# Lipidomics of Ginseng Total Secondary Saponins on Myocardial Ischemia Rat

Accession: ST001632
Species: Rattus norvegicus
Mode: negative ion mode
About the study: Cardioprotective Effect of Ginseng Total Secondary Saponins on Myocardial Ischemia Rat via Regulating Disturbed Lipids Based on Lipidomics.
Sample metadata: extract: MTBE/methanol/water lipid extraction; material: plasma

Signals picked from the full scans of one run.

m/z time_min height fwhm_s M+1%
723.503 3.28 3.3e4 5 43
836.588 3.39 4.4e4 4 46
429.196 3.73 1.5e4 5 -
453.286 5.03 3.3e4 9 32
453.286 5.66 1.9e5 5 28
815.569 5.66 5.0e4 5 54
475.268 5.66 1.8e4 8 22
437.291 5.74 2.2e4 8 28
437.291 6.68 1.5e4 5 27
501.323 6.88 2.0e4 7 34
512.300 6.94 7.5e4 8 28
586.316 7.05 3.4e4 7 30
562.316 7.14 4.7e4 7 24
538.316 7.25 2.0e5 8 29
606.303 7.25 3.0e4 8 24
619.290 7.27 6.6e4 8 29
853.578 7.39 1.3e4 23 -
564.331 7.41 5.1e5 7 26
526.316 7.47 5.9e4 7 29
594.303 7.47 1.7e4 8 27
680.318 7.54 4.2e4 6 33
629.321 7.54 1.5e4 5 30
602.302 7.54 1.3e4 6 -
612.330 7.56 1.1e6 5 31
632.318 7.56 1.0e5 12 -
581.321 7.56 2.6e4 12 -
694.289 7.56 1.4e4 10 -
564.320 7.57 7.1e4 4 57
1155.666 7.57 3.0e4 7 58
564.331 7.61 3.1e6 6 26
1083.665 7.61 1.5e5 6 63
633.322 7.61 2.6e4 13 20
554.302 7.61 1.5e4 7 -
1107.665 7.62 2.8e5 6 62
1131.665 7.62 2.0e5 8 62
723.503 7.62 3.3e4 10 39
610.336 7.62 2.4e4 6 27
588.330 7.64 4.8e6 6 30
605.321 7.64 5.2e4 10 19
634.336 7.64 2.4e4 6 23
528.310 7.64 1.8e4 6 -
1175.654 7.64 1.5e4 6 74
578.302 7.65 2.7e4 9 27
718.289 7.65 1.7e4 10 46
656.318 7.67 1.0e5 11 42
713.474 7.70 2.8e4 36 -
476.279 7.70 2.6e4 4 -
826.559 7.70 1.4e4 19 -
541.325 7.78 2.1e4 7 14
1035.665 7.79 2.4e5 6 59
1059.665 7.79 3.7e4 8 62
1052.655 7.79 1.6e4 5 45
614.346 7.84 7.0e4 6 36
740.493 7.86 2.8e4 18 -
820.517 7.90 2.5e4 11 51
676.306 7.92 1.6e4 14 -
530.302 7.95 4.1e4 18 22
540.316 7.97 7.0e4 10 15
540.340 7.97 3.9e4 12 16
540.345 7.97 3.6e4 10 22
540.348 7.97 3.4e4 11 23
670.289 7.97 2.7e4 26 31
540.301 7.97 2.6e4 11 -
540.298 7.97 2.2e4 13 -
540.290 7.97 2.0e4 12 -
540.369 7.97 1.9e4 11 -
540.287 7.97 1.8e4 13 -
540.376 7.97 1.7e4 11 -
540.383 7.97 1.4e4 11 33
540.277 7.97 1.4e4 11 25
540.362 7.98 2.2e4 11 21
724.507 8.00 1.6e4 13 -
540.330 8.01 4.7e6 11 23
1035.662 8.01 1.6e6 8 49
1103.652 8.01 8.6e4 11 53
586.336 8.01 7.3e4 6 27
517.832 8.01 4.5e4 8 52
1052.653 8.03 3.2e4 12 42
1085.680 8.03 2.2e4 8 60
480.310 8.03 1.5e4 9 -
1025.635 8.03 1.5e4 13 -
608.318 8.08 1.8e5 27 29
557.321 8.08 6.7e4 16 22
1061.679 8.09 6.8e4 8 52
947.612 8.09 4.7e4 7 50
452.279 8.11 2.9e4 6 -
590.346 8.13 4.7e4 15 33
541.325 8.13 1.5e4 9 -
614.346 8.14 2.3e4 6 38
566.333 8.27 4.7e4 4 -
566.346 8.30 2.3e6 12 28
634.334 8.30 1.7e5 11 29
1087.697 8.30 1.5e5 6 55
583.337 8.30 5.9e4 11 29
713.474 8.30 3.1e4 22 40
696.305 8.30 2.3e4 11 35
556.318 8.30 2.2e4 12 -
702.322 8.30 1.4e4 12 28
1155.684 8.30 1.3e4 6 67
1047.702 8.36 2.3e4 6 60
594.339 8.37 1.7e4 7 30
526.352 8.39 8.1e4 8 27
524.337 8.41 3.0e4 7 23
616.362 8.43 5.3e4 7 40
622.334 8.54 3.9e4 8 33
554.347 8.56 3.1e5 7 27
571.337 8.56 2.1e4 7 25
592.362 8.58 1.3e5 7 30
620.355 8.63 1.7e4 8 31
552.368 8.65 1.9e5 7 33
599.321 8.65 8.6e4 8 33
580.362 8.78 3.0e4 7 31
740.493 8.81 3.1e4 17 38
568.339 8.83 2.9e4 7 31
713.474 8.85 2.7e4 16 41
1091.727 8.87 2.6e5 6 58
568.350 8.87 6.1e4 4 32
558.333 8.87 3.1e4 8 -
568.373 8.87 2.4e4 7 17
1159.715 8.87 2.1e4 6 71
480.310 8.97 3.0e4 5 29
704.337 8.99 1.6e4 17 -
568.340 9.01 4.9e4 4 -
698.320 9.02 2.7e4 26 37
1108.718 9.04 2.2e4 12 -
1159.716 9.06 5.9e4 10 52
508.341 9.06 3.9e4 12 -
568.361 9.07 7.3e6 10 29
1091.726 9.07 1.3e6 9 60
614.368 9.07 5.0e4 9 26
569.383 9.07 1.6e4 9 -
1081.699 9.09 1.4e4 12 70
568.372 9.10 6.2e4 10 26
545.864 9.10 2.2e4 9 73
1109.721 9.12 1.3e4 13 -
585.352 9.13 7.9e4 26 29
636.349 9.15 2.0e5 26 29
723.503 9.15 3.8e4 17 -
652.324 9.15 1.5e4 16 -
1003.675 9.17 1.1e5 6 46
826.559 9.18 2.0e4 9 40
480.303 9.18 1.9e4 5 -
548.297 9.20 1.3e4 6 -
480.310 9.22 1.2e5 8 26
713.474 9.22 3.6e4 10 38
594.378 9.27 5.2e5 7 27
662.366 9.27 2.7e4 7 30
554.384 9.42 4.8e4 8 29
552.368 9.45 1.8e4 7 28
473.283 9.47 1.7e4 5 28
655.474 9.54 3.8e4 5 48
582.378 9.56 2.1e5 15 31
650.366 9.58 1.6e4 15 32
607.474 9.69 1.4e5 4 41
629.456 9.69 1.8e4 4 37
740.493 9.74 6.2e4 13 39
583.474 9.74 3.7e4 7 43
853.578 9.74 3.5e4 11 47
559.474 9.76 5.4e4 5 40
723.503 9.76 5.3e4 8 43
836.588 9.76 3.7e4 14 46
826.559 9.76 2.2e4 9 39
681.297 10.00 2.4e4 5 34
596.394 10.02 1.0e5 8 33
622.410 10.13 3.9e4 5 32
740.493 10.18 6.9e4 9 36
853.578 10.18 4.6e4 8 43
713.474 10.18 4.1e4 8 36
826.559 10.18 2.6e4 8 43
511.474 10.18 1.4e4 5 27
533.292 10.22 1.4e4 8 29
465.305 10.25 6.9e4 10 36
758.403 10.29 4.4e4 5 44
844.402 10.29 2.4e4 4 52
775.393 10.29 1.7e4 5 -
776.413 10.31 1.9e5 7 46
582.415 10.31 3.8e4 5 30
766.385 10.31 3.7e4 7 45
793.404 10.31 2.9e4 5 43
563.505 10.36 4.9e4 5 43
853.578 10.36 4.4e4 8 -
723.503 10.36 4.0e4 9 37
826.559 10.36 2.4e4 8 50
714.478 10.36 1.4e4 8 -
760.418 10.47 3.1e5 5 42
750.390 10.47 1.4e5 5 46
777.408 10.47 8.8e4 5 41
536.342 10.47 2.2e4 5 32
714.413 10.47 2.1e4 4 48
828.407 10.49 6.2e4 5 44
799.430 10.49 1.4e4 4 54
744.423 10.56 2.7e6 4 46
734.395 10.56 5.1e5 7 48
761.414 10.56 1.7e5 5 42
812.412 10.56 1.1e5 8 43
698.419 10.56 7.4e4 7 45
783.436 10.58 2.2e4 5 53
551.360 10.71 5.4e4 5 34
597.365 10.71 1.5e4 5 -
624.425 10.76 7.1e4 7 34
